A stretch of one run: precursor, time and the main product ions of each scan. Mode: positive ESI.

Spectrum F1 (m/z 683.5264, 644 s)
ions:
- [172.1078, 13.1]
- [282.2745, 12.7]
- [308.2325, 16.7]
- [322.2721, 23.5]
- [327.2316, 21.3]
- [338.2352, 83.5]
- [339.2383, 22.9]
- [344.2414, 17.7]
- [347.7612, 19.1]
- [356.2455, 55.3]
- [357.2470, 20.3]
- [384.2429, 69.8]
- [385.2581, 16.9]
- [387.2485, 15.9]
- [402.2444, 18.5]
- [637.5114, 39.6]
- [638.5203, 21.5]
- [683.5249, 100.0]

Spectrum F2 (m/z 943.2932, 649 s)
ions:
- [135.0047, 9.4]
- [308.9622, 5.4]
- [322.2706, 100.0]
- [323.2719, 20.0]
- [326.2186, 7.2]
- [347.1848, 6.2]
- [518.8541, 5.0]
- [541.9161, 5.0]
- [594.1535, 6.5]
- [636.8608, 5.3]
- [644.0064, 22.0]
- [645.0098, 6.8]
- [645.4426, 5.2]
- [697.0620, 5.3]
- [714.9295, 5.8]
- [721.8532, 5.3]
- [785.8020, 5.6]
- [896.2377, 5.1]

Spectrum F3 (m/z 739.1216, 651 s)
ions:
- [116.0542, 23.1]
- [157.0982, 13.2]
- [172.1154, 100.0]
- [215.1566, 11.9]
- [219.9737, 9.8]
- [264.2724, 10.3]
- [370.8934, 10.1]
- [401.0247, 63.3]
- [402.0272, 10.1]
- [403.0259, 16.6]
- [419.0224, 10.9]
- [427.2861, 10.1]
- [466.3064, 10.1]
- [481.8491, 9.6]
- [604.3400, 15.9]
- [644.0065, 14.9]
- [737.4317, 9.8]
- [739.1192, 82.2]

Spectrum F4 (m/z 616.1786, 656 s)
ions:
- [135.0004, 10.2]
- [173.0779, 11.1]
- [289.9440, 11.5]
- [290.9344, 8.9]
- [364.9044, 10.6]
- [495.1505, 9.7]
- [498.1396, 9.9]
- [499.1636, 9.9]
- [504.2794, 13.1]
- [518.8633, 9.5]
- [545.1407, 10.0]
- [557.1640, 50.5]
- [558.1632, 27.2]
- [589.1627, 9.9]
- [613.3661, 10.4]
- [614.0564, 9.9]
- [614.1730, 20.6]
- [616.1737, 100.0]

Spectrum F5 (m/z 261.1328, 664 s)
ions:
- [91.0551, 12.8]
- [175.0260, 10.1]
- [192.8706, 10.1]
- [194.9351, 11.3]
- [201.1045, 10.3]
- [203.1417, 13.2]
- [216.1124, 9.4]
- [221.0318, 7.8]
- [232.9226, 5.9]
- [248.1273, 10.1]
- [251.1270, 16.8]
- [259.1630, 11.1]
- [261.1301, 100.0]

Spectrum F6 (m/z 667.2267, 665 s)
ions:
- [100.0771, 2.2]
- [138.1271, 1.7]
- [156.1374, 17.9]
- [184.0708, 3.7]
- [194.9462, 2.2]
- [254.1700, 2.3]
- [344.7896, 2.3]
- [345.1060, 100.0]
- [345.1693, 1.9]
- [346.1080, 22.6]
- [347.1048, 10.8]
- [348.1053, 3.3]
- [349.1122, 1.6]
- [350.2917, 1.8]
- [421.2685, 1.7]
- [603.7141, 2.0]
- [622.0366, 1.9]
- [637.3128, 1.8]

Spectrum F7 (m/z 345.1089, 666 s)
ions:
- [134.9991, 2.8]
- [155.9852, 2.4]
- [156.1387, 26.0]
- [157.1456, 2.1]
- [164.0736, 2.3]
- [165.9757, 2.9]
- [170.0151, 2.4]
- [174.0374, 2.6]
- [248.8958, 2.6]
- [250.2541, 2.4]
- [252.0265, 2.5]
- [262.9573, 2.2]
- [264.2659, 3.2]
- [285.2156, 2.4]
- [289.0668, 3.1]
- [301.2450, 2.6]
- [310.0580, 3.1]
- [345.1061, 100.0]

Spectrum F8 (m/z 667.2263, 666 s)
ions:
- [156.1382, 17.3]
- [157.1424, 1.6]
- [226.8779, 1.8]
- [284.0875, 1.6]
- [311.8900, 1.5]
- [317.1453, 1.6]
- [345.1059, 100.0]
- [345.1868, 2.1]
- [346.1074, 25.6]
- [347.1051, 13.6]
- [363.1147, 1.8]
- [387.1303, 1.7]
- [398.8991, 1.5]
- [404.8956, 2.1]
- [448.1575, 1.6]
- [513.8523, 1.8]
- [663.9418, 1.9]
- [667.2175, 2.9]

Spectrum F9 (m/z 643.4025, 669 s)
ions:
- [125.0009, 16.1]
- [184.0681, 19.3]
- [209.9919, 22.0]
- [284.2687, 15.8]
- [287.1448, 17.7]
- [327.2187, 20.2]
- [341.0013, 21.4]
- [341.1770, 100.0]
- [342.1772, 65.2]
- [343.1951, 21.1]
- [345.1049, 27.3]
- [345.1667, 17.1]
- [367.1165, 18.6]
- [426.2872, 16.1]
- [462.2970, 18.9]
- [484.1805, 18.9]
- [486.0698, 18.9]
- [519.2395, 15.5]

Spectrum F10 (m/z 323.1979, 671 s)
ions:
- [106.9061, 9.5]
- [156.1361, 23.3]
- [170.9558, 9.3]
- [177.9501, 13.3]
- [178.0218, 9.3]
- [214.8765, 12.9]
- [238.8701, 10.1]
- [263.2285, 10.7]
- [275.1194, 8.1]
- [278.1049, 6.8]
- [281.0699, 10.1]
- [283.9969, 7.2]
- [303.2206, 10.5]
- [312.2380, 12.9]
- [320.2540, 8.5]
- [321.2413, 8.5]
- [321.3269, 12.5]
- [323.1958, 100.0]

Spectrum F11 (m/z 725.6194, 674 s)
ions:
- [132.0898, 7.0]
- [146.9868, 6.2]
- [184.0727, 12.3]
- [308.2979, 5.8]
- [361.1806, 5.4]
- [362.8505, 5.9]
- [374.2239, 7.1]
- [374.3018, 100.0]
- [375.3038, 25.7]
- [401.1601, 5.7]
- [407.2217, 5.7]
- [425.2605, 5.5]
- [563.5454, 7.9]
- [632.9493, 5.4]
- [676.4926, 6.7]
- [687.9231, 6.1]
- [702.7481, 5.4]
- [723.0192, 9.1]

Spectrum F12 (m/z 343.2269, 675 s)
ions:
- [129.0200, 8.0]
- [163.0733, 7.0]
- [184.0717, 5.8]
- [185.0820, 5.7]
- [198.8755, 6.6]
- [250.2510, 6.0]
- [251.2556, 6.6]
- [256.2653, 6.6]
- [261.1243, 6.3]
- [264.2692, 11.7]
- [283.9567, 7.1]
- [285.1754, 8.0]
- [301.1810, 7.1]
- [323.2599, 7.4]
- [335.2012, 6.8]
- [341.1740, 5.8]
- [341.2218, 10.0]
- [343.2245, 100.0]

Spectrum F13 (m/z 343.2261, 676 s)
ions:
- [104.1060, 8.8]
- [105.0316, 7.8]
- [127.0407, 11.6]
- [142.9328, 10.2]
- [184.0655, 8.5]
- [185.0686, 9.8]
- [229.1139, 10.7]
- [236.2446, 8.5]
- [250.2523, 10.5]
- [251.2550, 7.8]
- [257.0051, 9.0]
- [270.0072, 7.3]
- [272.0648, 7.6]
- [277.0706, 7.8]
- [287.8233, 9.8]
- [288.2015, 9.3]
- [301.2004, 7.4]
- [343.2227, 100.0]

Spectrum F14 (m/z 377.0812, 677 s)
ions:
- [93.0716, 1.1]
- [108.0409, 1.2]
- [120.0752, 1.6]
- [156.1385, 3.6]
- [184.0682, 1.1]
- [195.0047, 1.2]
- [210.0958, 1.3]
- [229.1018, 1.2]
- [299.0627, 1.1]
- [312.9208, 1.2]
- [317.1986, 1.4]
- [328.9526, 1.1]
- [335.1940, 1.4]
- [337.9652, 1.2]
- [350.2583, 1.9]
- [374.3022, 1.6]
- [375.3040, 3.2]
- [377.0792, 100.0]

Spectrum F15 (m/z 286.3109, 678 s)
ions:
- [112.9864, 6.7]
- [136.1230, 10.5]
- [144.0819, 10.7]
- [145.1253, 5.5]
- [155.1785, 7.6]
- [175.1077, 7.1]
- [184.1060, 9.3]
- [194.8852, 8.8]
- [195.1270, 12.6]
- [199.8506, 6.5]
- [217.1149, 10.5]
- [217.1523, 7.2]
- [217.1728, 11.4]
- [250.0402, 5.0]
- [267.2411, 9.8]
- [268.2865, 10.5]
- [284.3225, 6.5]
- [286.3100, 100.0]

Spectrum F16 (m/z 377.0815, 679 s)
ions:
- [119.0871, 1.3]
- [132.1195, 1.2]
- [156.1384, 2.4]
- [157.1408, 1.3]
- [164.1016, 1.2]
- [164.9287, 1.3]
- [177.1652, 1.1]
- [230.1330, 0.9]
- [264.9296, 1.0]
- [311.9884, 1.0]
- [317.1630, 1.0]
- [351.8503, 1.0]
- [352.1602, 1.0]
- [374.0429, 1.0]
- [374.2981, 3.0]
- [375.2602, 1.0]
- [375.3081, 4.8]
- [377.0793, 100.0]

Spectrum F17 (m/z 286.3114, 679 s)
ions:
- [76.0496, 5.9]
- [132.9994, 4.1]
- [139.1511, 5.7]
- [140.9906, 6.2]
- [141.0994, 6.8]
- [162.9691, 7.6]
- [167.0054, 12.3]
- [201.1835, 5.5]
- [207.1780, 9.0]
- [220.9252, 6.2]
- [226.9829, 6.8]
- [227.1388, 8.8]
- [230.9035, 9.4]
- [237.0006, 6.3]
- [243.1740, 9.2]
- [243.2392, 5.9]
- [284.3372, 7.4]
- [286.3105, 100.0]

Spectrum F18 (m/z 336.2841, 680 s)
ions:
- [161.1298, 8.5]
- [184.0695, 12.4]
- [193.1636, 8.9]
- [212.0503, 10.6]
- [250.2523, 10.0]
- [258.0620, 14.1]
- [275.9155, 8.5]
- [278.2426, 9.8]
- [289.9236, 9.1]
- [293.1865, 6.9]
- [295.1964, 12.4]
- [305.1505, 10.0]
- [313.2164, 9.8]
- [315.2308, 6.9]
- [320.1258, 17.6]
- [333.2691, 9.5]
- [334.2844, 8.9]
- [336.2857, 100.0]

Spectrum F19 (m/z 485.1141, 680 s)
ions:
- [173.0778, 9.4]
- [195.1211, 16.3]
- [197.0079, 11.0]
- [252.7158, 12.6]
- [280.9665, 14.9]
- [288.9180, 9.4]
- [294.0417, 12.2]
- [309.1161, 14.2]
- [312.2204, 9.6]
- [316.9610, 14.2]
- [363.8519, 9.2]
- [405.9495, 11.0]
- [445.3298, 11.2]
- [448.3471, 13.1]
- [457.3338, 9.6]
- [464.2931, 12.4]
- [483.4494, 9.2]
- [485.1129, 100.0]

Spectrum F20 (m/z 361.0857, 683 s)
ions:
- [111.0800, 7.9]
- [145.1012, 8.9]
- [156.9511, 8.4]
- [162.9437, 9.9]
- [172.1160, 100.0]
- [174.1024, 8.4]
- [184.0681, 10.8]
- [211.1615, 10.8]
- [226.9439, 9.1]
- [232.9523, 11.6]
- [239.2362, 10.6]
- [254.2462, 8.9]
- [269.1084, 11.1]
- [317.1559, 8.6]
- [326.0927, 9.9]
- [328.6637, 8.4]
- [348.7253, 11.4]
- [361.0815, 9.9]

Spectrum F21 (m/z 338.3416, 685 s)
ions:
- [116.0522, 29.5]
- [117.0529, 1.8]
- [118.0447, 2.1]
- [129.1150, 1.8]
- [167.1459, 2.4]
- [172.1150, 100.0]
- [173.1166, 15.5]
- [174.1132, 7.9]
- [174.8733, 1.6]
- [250.2509, 2.8]
- [253.9067, 2.4]
- [264.2756, 1.8]
- [293.1756, 1.7]
- [296.3463, 2.5]
- [331.2159, 1.7]
- [336.1929, 1.7]
- [336.2914, 2.1]
- [338.3393, 2.3]

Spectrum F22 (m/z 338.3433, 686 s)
ions:
- [116.0525, 33.3]
- [132.9903, 2.8]
- [134.8789, 2.5]
- [134.9968, 3.0]
- [172.1154, 100.0]
- [173.1189, 14.6]
- [174.1103, 6.5]
- [206.0995, 2.8]
- [248.9116, 3.5]
- [270.9235, 3.4]
- [277.1003, 2.9]
- [280.2031, 2.9]
- [282.1386, 2.8]
- [292.2359, 4.5]
- [305.2375, 3.7]
- [309.1371, 3.1]
- [323.2527, 3.2]
- [335.2121, 2.8]

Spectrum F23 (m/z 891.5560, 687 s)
ions:
- [90.9792, 10.6]
- [116.0515, 10.4]
- [172.1157, 100.0]
- [173.1144, 10.8]
- [174.1094, 19.8]
- [288.9181, 9.8]
- [351.9288, 10.8]
- [361.0832, 62.1]
- [362.0815, 18.4]
- [362.2064, 15.5]
- [363.0736, 19.6]
- [400.9489, 10.6]
- [481.8580, 10.4]
- [553.4602, 40.8]
- [554.4661, 19.4]
- [614.2782, 12.2]
- [742.3419, 9.6]
- [878.2347, 9.8]

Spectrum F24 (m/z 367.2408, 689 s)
ions:
- [116.0527, 3.9]
- [128.9544, 3.5]
- [156.1388, 7.6]
- [157.1481, 5.4]
- [163.0758, 3.9]
- [165.1639, 3.9]
- [169.1883, 3.7]
- [172.1122, 6.1]
- [175.1445, 4.2]
- [196.9715, 4.0]
- [242.9505, 4.5]
- [243.0995, 3.5]
- [328.0723, 4.0]
- [336.1892, 3.7]
- [347.7151, 3.8]
- [348.2534, 3.8]
- [365.1338, 6.9]
- [367.2384, 100.0]

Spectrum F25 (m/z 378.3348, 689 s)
ions:
- [129.0471, 9.0]
- [131.9686, 7.6]
- [135.1124, 12.4]
- [186.9685, 6.6]
- [211.1297, 9.2]
- [263.2510, 8.5]
- [267.1628, 9.2]
- [295.1963, 6.4]
- [309.1860, 9.0]
- [318.8452, 7.8]
- [322.2622, 6.4]
- [330.1989, 7.3]
- [335.4124, 9.0]
- [350.9549, 8.3]
- [359.1561, 8.3]
- [366.7656, 7.3]
- [376.1358, 9.2]
- [378.3349, 100.0]

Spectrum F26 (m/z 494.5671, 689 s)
ions:
- [135.0071, 18.5]
- [147.0857, 14.2]
- [150.1290, 15.4]
- [177.0459, 19.7]
- [194.1190, 12.3]
- [210.0922, 17.1]
- [266.9352, 13.5]
- [270.1181, 13.9]
- [288.9213, 12.0]
- [301.8463, 14.2]
- [365.2616, 16.1]
- [373.7966, 12.3]
- [404.2311, 11.3]
- [409.4777, 13.0]
- [456.2746, 12.3]
- [491.3843, 15.4]
- [492.9561, 13.0]
- [494.5646, 100.0]

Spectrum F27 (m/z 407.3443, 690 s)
ions:
- [180.9632, 6.0]
- [182.0781, 15.1]
- [184.0729, 49.9]
- [185.0847, 6.2]
- [219.9796, 5.7]
- [264.2659, 23.4]
- [265.2721, 8.6]
- [355.2517, 6.2]
- [359.9598, 8.1]
- [364.2545, 7.0]
- [364.7550, 5.9]
- [368.2336, 7.4]
- [373.2657, 6.2]
- [373.7581, 6.9]
- [376.2129, 5.9]
- [398.3407, 5.8]
- [399.3403, 6.3]
- [407.3420, 100.0]

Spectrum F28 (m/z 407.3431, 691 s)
ions:
- [99.0830, 8.1]
- [154.9826, 6.8]
- [161.1349, 6.9]
- [168.0332, 7.6]
- [179.0669, 6.6]
- [182.0900, 7.9]
- [184.0728, 75.5]
- [241.2632, 7.5]
- [257.9469, 7.6]
- [262.2527, 7.2]
- [264.2674, 26.5]
- [265.2677, 8.2]
- [342.2776, 7.2]
- [355.7509, 7.9]
- [364.7602, 7.5]
- [373.7714, 7.9]
- [385.7845, 6.8]
- [407.3418, 100.0]

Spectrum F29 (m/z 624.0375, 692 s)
ions:
- [193.9749, 2.1]
- [204.9802, 2.1]
- [268.9344, 1.8]
- [285.9508, 2.1]
- [288.9349, 2.1]
- [291.9395, 4.0]
- [331.9547, 3.4]
- [351.9603, 2.4]
- [393.9712, 4.3]
- [413.9770, 4.5]
- [455.9906, 3.3]
- [475.9932, 6.5]
- [477.9901, 5.5]
- [540.0037, 15.4]
- [541.0080, 3.0]
- [558.0188, 5.0]
- [622.0298, 100.0]
- [624.0355, 2.6]

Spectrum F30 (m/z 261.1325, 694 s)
ions:
- [136.0881, 12.3]
- [148.0843, 8.9]
- [172.9784, 9.2]
- [173.0098, 11.1]
- [186.9876, 6.4]
- [203.1388, 5.6]
- [220.9282, 3.4]
- [222.1753, 8.5]
- [223.0988, 5.0]
- [234.8608, 6.7]
- [240.1175, 9.1]
- [240.8953, 6.9]
- [241.1084, 7.8]
- [244.0189, 6.9]
- [259.1374, 6.3]
- [259.2688, 5.4]
- [261.1318, 100.0]

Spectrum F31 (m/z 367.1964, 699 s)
ions:
- [104.9989, 8.3]
- [109.0992, 14.8]
- [135.1145, 9.0]
- [147.1194, 12.9]
- [161.1323, 14.1]
- [175.1456, 11.2]
- [181.0967, 8.7]
- [184.0726, 11.1]
- [187.1499, 13.9]
- [201.0566, 9.0]
- [215.0604, 7.9]
- [215.1787, 19.3]
- [217.1875, 10.4]
- [231.0760, 9.6]
- [266.2010, 8.2]
- [329.2515, 14.3]
- [365.1311, 26.0]
- [367.1954, 100.0]

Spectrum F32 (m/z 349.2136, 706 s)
ions:
- [117.0694, 5.4]
- [156.0424, 5.4]
- [182.1292, 5.2]
- [191.1828, 5.9]
- [204.0816, 5.0]
- [287.1786, 5.0]
- [288.2453, 3.8]
- [299.2588, 3.9]
- [307.2714, 4.7]
- [309.2194, 19.2]
- [310.2194, 7.9]
- [311.2258, 5.3]
- [320.8099, 4.2]
- [327.2258, 6.9]
- [335.1866, 5.8]
- [347.1847, 5.5]
- [347.2477, 5.3]
- [349.2096, 100.0]

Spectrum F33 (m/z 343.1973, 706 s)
ions:
- [107.0872, 12.5]
- [128.9793, 10.9]
- [135.0777, 11.7]
- [136.1183, 14.1]
- [146.9772, 10.9]
- [161.1021, 10.9]
- [163.0732, 10.0]
- [177.1625, 11.3]
- [183.0435, 12.9]
- [183.1405, 12.3]
- [184.0762, 12.5]
- [207.1351, 20.3]
- [223.0661, 12.3]
- [227.1239, 10.5]
- [245.0802, 10.5]
- [289.1447, 11.3]
- [341.2990, 19.3]
- [343.1932, 100.0]

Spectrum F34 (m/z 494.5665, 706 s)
ions:
- [135.0037, 13.8]
- [193.1166, 17.9]
- [270.3112, 15.1]
- [288.9282, 13.3]
- [291.8278, 12.8]
- [345.6882, 17.1]
- [349.2198, 17.1]
- [355.2144, 13.5]
- [396.2603, 16.8]
- [401.1481, 14.5]
- [430.1171, 12.5]
- [448.3893, 15.6]
- [464.3060, 17.3]
- [465.8382, 15.1]
- [466.2722, 18.6]
- [478.3912, 12.8]
- [492.4439, 13.5]
- [494.5615, 100.0]

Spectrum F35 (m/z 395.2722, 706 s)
ions:
- [112.0385, 14.7]
- [199.0046, 10.8]
- [203.1019, 10.8]
- [226.2187, 38.2]
- [253.0228, 10.4]
- [254.2449, 12.5]
- [264.2831, 11.2]
- [272.2603, 11.8]
- [283.2864, 12.2]
- [308.8887, 12.9]
- [349.1975, 10.2]
- [377.2831, 10.8]
- [391.1663, 11.4]
- [393.0680, 12.7]
- [393.2670, 12.5]
- [393.3091, 100.0]
- [393.4762, 12.4]
- [395.2679, 19.2]

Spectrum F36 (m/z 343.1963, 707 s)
ions:
- [97.9669, 12.7]
- [133.1028, 11.2]
- [149.1008, 11.8]
- [152.0459, 11.2]
- [175.0787, 12.2]
- [179.0110, 12.4]
- [193.0530, 11.0]
- [199.0861, 12.4]
- [221.1501, 11.2]
- [223.0573, 12.0]
- [246.0844, 11.6]
- [263.0962, 11.4]
- [294.9605, 11.6]
- [302.1473, 11.8]
- [305.2545, 12.7]
- [325.1807, 11.6]
- [329.1692, 11.8]
- [343.1945, 100.0]

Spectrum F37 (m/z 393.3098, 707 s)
ions:
- [135.0061, 5.3]
- [149.0241, 8.5]
- [168.9917, 7.2]
- [184.0681, 6.0]
- [226.2151, 22.9]
- [227.2145, 8.0]
- [238.9379, 5.9]
- [239.1225, 6.1]
- [264.2660, 5.5]
- [268.0941, 6.0]
- [270.9759, 5.9]
- [282.2758, 6.0]
- [340.1162, 5.6]
- [349.0005, 8.0]
- [360.0040, 7.9]
- [391.0758, 8.0]
- [391.2938, 9.1]
- [393.3084, 100.0]

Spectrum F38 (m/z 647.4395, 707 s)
ions:
- [264.2640, 18.9]
- [327.2231, 10.9]
- [343.1924, 100.0]
- [344.1989, 28.0]
- [345.1147, 9.7]
- [349.2068, 8.5]
- [350.3961, 11.2]
- [361.2053, 25.6]
- [362.2089, 15.7]
- [371.1772, 9.0]
- [377.2871, 9.0]
- [383.1624, 10.1]
- [462.1944, 8.5]
- [521.1641, 9.4]
- [633.5555, 9.4]
- [644.0132, 30.8]
- [645.0165, 17.8]
- [645.4848, 10.1]

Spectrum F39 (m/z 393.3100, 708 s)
ions:
- [149.1348, 11.8]
- [184.0708, 11.8]
- [192.8844, 9.0]
- [195.1158, 8.8]
- [220.1214, 8.1]
- [226.2186, 9.7]
- [227.2271, 9.6]
- [268.9289, 9.4]
- [268.9942, 9.4]
- [282.2791, 14.8]
- [327.1178, 9.9]
- [330.9987, 9.6]
- [339.0013, 10.3]
- [347.1884, 12.2]
- [381.0421, 7.5]
- [385.3274, 13.7]
- [390.2812, 7.7]
- [393.3046, 100.0]

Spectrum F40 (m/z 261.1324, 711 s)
ions:
- [53.9393, 5.5]
- [116.9489, 9.4]
- [117.0716, 7.6]
- [119.0872, 4.6]
- [130.9988, 3.0]
- [135.0038, 5.6]
- [135.1171, 6.5]
- [189.1717, 7.7]
- [200.1039, 6.9]
- [201.1215, 4.4]
- [203.1389, 4.3]
- [217.1933, 6.8]
- [220.0801, 8.1]
- [222.1813, 7.1]
- [245.2229, 11.0]
- [259.1232, 6.8]
- [261.1306, 100.0]

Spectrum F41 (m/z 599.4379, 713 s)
ions:
- [153.1276, 11.8]
- [223.0976, 10.7]
- [225.0711, 9.8]
- [261.1693, 11.3]
- [269.1706, 10.2]
- [286.3100, 33.4]
- [287.1955, 10.4]
- [288.3264, 10.2]
- [297.2787, 11.5]
- [315.1885, 9.8]
- [317.2404, 19.1]
- [319.1934, 35.7]
- [320.2324, 9.8]
- [337.2037, 100.0]
- [338.2054, 27.1]
- [355.2076, 14.0]
- [413.0781, 12.1]
- [599.4392, 19.8]

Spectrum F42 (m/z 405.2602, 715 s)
ions:
- [172.1072, 5.5]
- [184.0708, 5.1]
- [213.0223, 7.9]
- [223.1494, 4.7]
- [251.0860, 4.5]
- [270.9726, 4.9]
- [314.2423, 5.6]
- [317.7588, 7.8]
- [337.2077, 6.0]
- [337.2714, 100.0]
- [338.2733, 19.0]
- [338.3164, 4.9]
- [347.0847, 5.4]
- [347.2144, 6.8]
- [386.7821, 4.8]
- [387.2558, 12.9]
- [398.3271, 5.4]
- [403.2291, 4.9]

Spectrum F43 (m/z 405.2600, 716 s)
ions:
- [172.1157, 8.1]
- [174.1058, 9.0]
- [181.1020, 9.8]
- [184.0774, 9.5]
- [200.9550, 8.9]
- [233.9833, 9.8]
- [265.2537, 11.5]
- [320.1983, 8.9]
- [337.2713, 100.0]
- [337.3362, 8.6]
- [338.2731, 14.7]
- [350.3114, 8.9]
- [360.3000, 8.6]
- [362.9251, 8.1]
- [367.2729, 9.2]
- [369.1823, 11.0]
- [375.1255, 9.5]
- [403.2117, 8.4]

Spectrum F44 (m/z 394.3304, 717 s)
ions:
- [149.0571, 8.8]
- [165.1128, 9.4]
- [208.0929, 10.0]
- [220.0594, 8.3]
- [302.2339, 9.1]
- [307.2365, 9.7]
- [315.1743, 8.1]
- [337.2704, 8.8]
- [347.2944, 10.7]
- [351.3035, 59.4]
- [354.2723, 11.6]
- [356.3106, 10.2]
- [356.7841, 11.3]
- [366.2628, 8.3]
- [384.2752, 17.7]
- [390.2852, 9.7]
- [392.3058, 9.4]
- [394.3317, 100.0]

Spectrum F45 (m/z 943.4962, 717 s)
ions:
- [213.1617, 5.0]
- [246.9969, 4.7]
- [264.9523, 4.9]
- [286.9021, 5.4]
- [288.9196, 7.5]
- [369.3544, 5.1]
- [476.8907, 6.4]
- [510.9575, 4.9]
- [558.1734, 4.7]
- [565.2335, 4.7]
- [613.4647, 6.9]
- [614.1831, 9.7]
- [616.1759, 100.0]
- [616.2791, 5.2]
- [617.1769, 61.6]
- [618.1775, 11.6]
- [619.1790, 5.7]
- [780.8336, 5.6]

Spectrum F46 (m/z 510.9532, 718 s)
ions:
- [310.3080, 47.0]
- [311.2917, 29.9]
- [328.3210, 80.7]
- [347.3005, 68.8]
- [347.8006, 76.0]
- [348.7543, 23.4]
- [348.7848, 21.8]
- [349.2596, 27.4]
- [356.3048, 22.4]
- [356.8011, 21.2]
- [366.2704, 81.6]
- [369.2097, 36.4]
- [376.2403, 19.0]
- [384.2734, 57.3]
- [384.3164, 18.7]
- [458.3304, 23.7]
- [509.3647, 25.8]
- [510.9510, 100.0]

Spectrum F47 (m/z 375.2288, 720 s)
ions:
- [105.0723, 7.9]
- [125.0031, 7.7]
- [175.1129, 9.0]
- [182.9654, 7.7]
- [194.0414, 8.4]
- [203.0906, 8.4]
- [204.0902, 7.7]
- [205.0903, 8.5]
- [206.0795, 12.5]
- [244.1246, 8.2]
- [249.0812, 11.5]
- [268.2929, 8.2]
- [275.1458, 9.5]
- [276.2098, 8.7]
- [278.9785, 9.3]
- [282.7407, 9.3]
- [347.9490, 8.8]
- [375.2249, 100.0]

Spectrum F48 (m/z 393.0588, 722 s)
ions:
- [116.0535, 15.5]
- [117.0573, 2.4]
- [128.1454, 4.4]
- [154.9802, 2.2]
- [172.1156, 100.0]
- [173.1194, 6.3]
- [174.1083, 4.6]
- [188.9640, 7.6]
- [204.0898, 14.8]
- [205.0905, 5.8]
- [244.0966, 2.2]
- [267.1629, 2.2]
- [282.9113, 3.1]
- [301.1760, 2.3]
- [325.2101, 5.2]
- [350.3048, 8.3]
- [351.3022, 5.6]
- [393.0549, 52.0]

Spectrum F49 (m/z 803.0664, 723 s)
ions:
- [116.0538, 19.0]
- [172.1162, 72.6]
- [173.1180, 11.8]
- [174.1129, 1.8]
- [184.0728, 3.8]
- [204.0829, 1.2]
- [393.0535, 1.1]
- [430.9182, 1.1]
- [432.9961, 100.0]
- [433.9984, 20.0]
- [434.9943, 52.7]
- [435.9957, 7.3]
- [436.9826, 5.2]
- [471.1052, 22.9]
- [472.1057, 6.6]
- [473.1008, 11.7]
- [474.1064, 4.1]
- [803.0544, 2.5]

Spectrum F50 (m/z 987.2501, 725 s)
ions:
- [216.9205, 6.9]
- [242.9195, 8.2]
- [252.9182, 7.5]
- [290.1709, 7.5]
- [307.2050, 7.2]
- [309.1440, 6.9]
- [334.0979, 7.1]
- [370.9470, 7.2]
- [406.7719, 7.9]
- [511.1445, 7.0]
- [614.1844, 11.3]
- [616.1752, 100.0]
- [617.1753, 42.7]
- [618.1757, 7.7]
- [618.4975, 6.9]
- [662.5476, 7.1]
- [824.8411, 8.6]
- [915.5667, 8.1]

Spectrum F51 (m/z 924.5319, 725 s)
ions:
- [116.0499, 10.5]
- [148.1157, 8.8]
- [172.1147, 82.6]
- [173.1188, 15.8]
- [207.0204, 8.9]
- [313.2128, 10.2]
- [350.1500, 9.7]
- [393.0570, 100.0]
- [394.0555, 32.9]
- [395.0541, 42.5]
- [396.0431, 8.9]
- [529.2090, 9.8]
- [553.2538, 35.2]
- [553.4586, 54.8]
- [554.2603, 18.3]
- [554.4647, 10.8]
- [711.6072, 9.2]
- [922.0063, 9.8]

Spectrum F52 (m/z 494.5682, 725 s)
ions:
- [135.0013, 9.2]
- [196.0369, 7.4]
- [204.0901, 8.9]
- [243.1243, 8.7]
- [256.2556, 8.2]
- [260.9409, 9.7]
- [337.1532, 11.0]
- [373.0581, 9.9]
- [409.1354, 7.4]
- [436.2679, 10.2]
- [450.8663, 7.9]
- [474.2690, 11.0]
- [477.3990, 9.9]
- [491.4047, 10.5]
- [492.3235, 8.4]
- [492.3733, 18.2]
- [492.4676, 7.9]
- [494.5644, 100.0]

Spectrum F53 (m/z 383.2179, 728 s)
ions:
- [116.0524, 18.5]
- [134.9991, 2.6]
- [135.0800, 2.2]
- [156.1385, 3.0]
- [172.1156, 79.1]
- [172.1489, 3.5]
- [173.1184, 6.5]
- [174.1095, 8.3]
- [184.0792, 2.4]
- [226.9529, 3.3]
- [244.1712, 2.6]
- [247.0125, 2.1]
- [322.2766, 2.2]
- [324.1299, 3.3]
- [365.2769, 2.5]
- [381.2247, 2.3]
- [381.2920, 3.0]
- [383.2159, 100.0]

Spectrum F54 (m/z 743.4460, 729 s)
ions:
- [116.0528, 13.8]
- [172.1155, 35.9]
- [174.1119, 5.7]
- [184.0746, 12.9]
- [247.2346, 3.4]
- [260.1154, 2.9]
- [270.1508, 3.4]
- [366.2855, 3.6]
- [381.1780, 3.0]
- [383.2155, 100.0]
- [384.2172, 23.6]
- [385.1554, 4.2]
- [385.2155, 18.8]
- [540.8832, 3.3]
- [581.2812, 3.1]
- [600.5035, 4.9]
- [604.5847, 3.3]
- [741.5529, 4.7]

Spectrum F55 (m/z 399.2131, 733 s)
ions:
- [150.0912, 5.1]
- [172.1146, 3.1]
- [178.1121, 3.0]
- [185.0766, 2.8]
- [236.9639, 2.6]
- [237.1845, 2.5]
- [247.9329, 2.3]
- [270.9726, 2.4]
- [290.8902, 2.4]
- [311.2401, 2.1]
- [329.8881, 2.2]
- [336.2513, 2.6]
- [357.2541, 3.3]
- [369.0067, 3.3]
- [371.3382, 2.6]
- [379.3037, 2.8]
- [383.3844, 2.8]
- [399.2113, 100.0]

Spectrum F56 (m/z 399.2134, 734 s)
ions:
- [95.0364, 1.9]
- [100.0760, 1.7]
- [137.0813, 1.9]
- [156.1360, 2.1]
- [184.0709, 2.0]
- [193.1609, 2.0]
- [199.0749, 1.7]
- [210.0963, 1.8]
- [243.0717, 2.9]
- [255.2215, 1.8]
- [339.2910, 1.6]
- [350.9962, 1.9]
- [355.0083, 2.3]
- [356.1379, 2.0]
- [365.1469, 1.7]
- [376.6573, 1.7]
- [379.3000, 1.9]
- [399.2105, 100.0]

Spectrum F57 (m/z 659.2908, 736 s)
ions:
- [133.0868, 2.9]
- [135.0038, 3.3]
- [184.0682, 2.9]
- [227.9586, 2.9]
- [253.1528, 2.9]
- [269.0662, 2.8]
- [282.9952, 3.3]
- [388.8791, 2.8]
- [471.1455, 2.7]
- [558.1776, 4.1]
- [565.0587, 2.8]
- [615.1766, 2.8]
- [616.1792, 7.7]
- [617.1831, 4.3]
- [618.1729, 5.9]
- [631.5436, 3.3]
- [632.3441, 4.3]
- [659.2870, 100.0]

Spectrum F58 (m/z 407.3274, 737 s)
ions:
- [119.0893, 12.6]
- [121.0826, 14.7]
- [135.0047, 30.7]
- [135.1171, 16.3]
- [161.0188, 16.8]
- [184.0717, 40.4]
- [222.1872, 16.3]
- [250.1778, 22.7]
- [264.2684, 49.5]
- [269.0726, 12.3]
- [337.2265, 11.5]
- [338.9391, 16.0]
- [350.3117, 11.5]
- [367.3530, 12.0]
- [376.1862, 12.6]
- [390.3167, 15.5]
- [405.3198, 20.6]
- [407.3240, 100.0]

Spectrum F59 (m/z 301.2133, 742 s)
ions:
- [104.0791, 6.4]
- [111.1156, 5.7]
- [146.1218, 6.5]
- [158.1575, 5.4]
- [159.1351, 4.9]
- [228.2077, 5.9]
- [231.1665, 5.0]
- [240.2378, 10.3]
- [257.2454, 11.0]
- [258.2524, 43.6]
- [259.2589, 5.8]
- [260.2500, 7.7]
- [264.2399, 5.7]
- [270.2259, 5.9]
- [271.1165, 6.2]
- [276.2645, 14.7]
- [277.2590, 5.7]
- [301.2112, 100.0]

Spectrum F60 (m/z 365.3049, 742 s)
ions:
- [150.1255, 3.5]
- [185.0764, 4.5]
- [226.0242, 3.1]
- [278.2474, 2.5]
- [290.0013, 2.5]
- [301.2146, 4.0]
- [309.1543, 2.8]
- [309.2733, 2.2]
- [322.2549, 4.3]
- [323.2417, 3.6]
- [357.1898, 3.8]
- [363.3014, 3.4]
- [365.3025, 100.0]

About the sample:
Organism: Streptococcus parasanguinis
Instrument: maXis
Sample: material: biofilm extract
Project: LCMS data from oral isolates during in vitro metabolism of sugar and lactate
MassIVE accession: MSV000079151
